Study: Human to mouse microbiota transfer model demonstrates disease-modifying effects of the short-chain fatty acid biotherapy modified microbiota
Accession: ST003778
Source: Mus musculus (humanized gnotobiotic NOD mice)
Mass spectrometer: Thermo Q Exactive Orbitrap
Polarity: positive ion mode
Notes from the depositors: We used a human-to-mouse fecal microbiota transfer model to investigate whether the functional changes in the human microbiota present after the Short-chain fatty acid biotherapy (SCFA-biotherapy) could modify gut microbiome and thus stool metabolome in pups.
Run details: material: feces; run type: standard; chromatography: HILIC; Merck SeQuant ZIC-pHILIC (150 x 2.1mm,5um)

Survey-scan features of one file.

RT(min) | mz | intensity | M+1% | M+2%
21.09 | 164.067 | 1.4e5 | - | -
21.12 | 265.074 | 1.1e5 | - | -
21.17 | 100.112 | 1.9e5 | - | -
21.17 | 340.316 | 1.0e5 | - | -
21.18 | 338.836 | 1.4e5 | - | -
21.18 | 265.151 | 1.2e5 | - | -
21.18 | 212.061 | 1.2e5 | - | -
21.25 | 140.082 | 3.7e5 | - | -
21.25 | 163.098 | 1.2e5 | - | -
21.26 | 139.098 | 5.5e5 | - | -
21.26 | 265.083 | 2.1e5 | - | -
21.28 | 89.071 | 6.8e5 | - | -
21.28 | 265.074 | 1.2e5 | - | -
21.28 | 145.051 | 1.1e5 | - | -
21.30 | 340.828 | 1.3e5 | - | -
21.30 | 212.068 | 1.1e5 | - | -
21.31 | 89.107 | 5.5e5 | - | -
21.31 | 265.142 | 2.1e5 | - | -
21.34 | 141.051 | 1.6e5 | - | -
21.36 | 101.984 | 1.2e5 | - | -
21.38 | 89.071 | 7.0e5 | - | -
21.43 | 212.079 | 1.7e5 | - | -
21.43 | 120.972 | 1.4e5 | - | -
21.44 | 100.112 | 2.0e5 | - | -
21.44 | 342.861 | 1.2e5 | - | -
21.46 | 318.844 | 1.1e5 | - | -
21.47 | 212.129 | 1.5e5 | - | -
21.49 | 171.960 | 1.8e5 | - | -
21.49 | 362.242 | 1.4e5 | - | -
21.50 | 218.896 | 2.8e5 | - | -
21.50 | 115.087 | 2.7e5 | - | -
21.50 | 212.112 | 1.6e5 | - | -
21.50 | 125.038 | 1.3e5 | - | -
21.52 | 178.904 | 2.1e5 | - | -
21.52 | 701.494 | 2.0e5 | - | -
21.52 | 265.142 | 1.2e5 | - | -
21.54 | 304.938 | 2.4e5 | - | -
21.54 | 103.123 | 1.2e5 | - | -
21.54 | 101.107 | 1.1e5 | - | -
21.57 | 100.112 | 1.9e5 | - | -
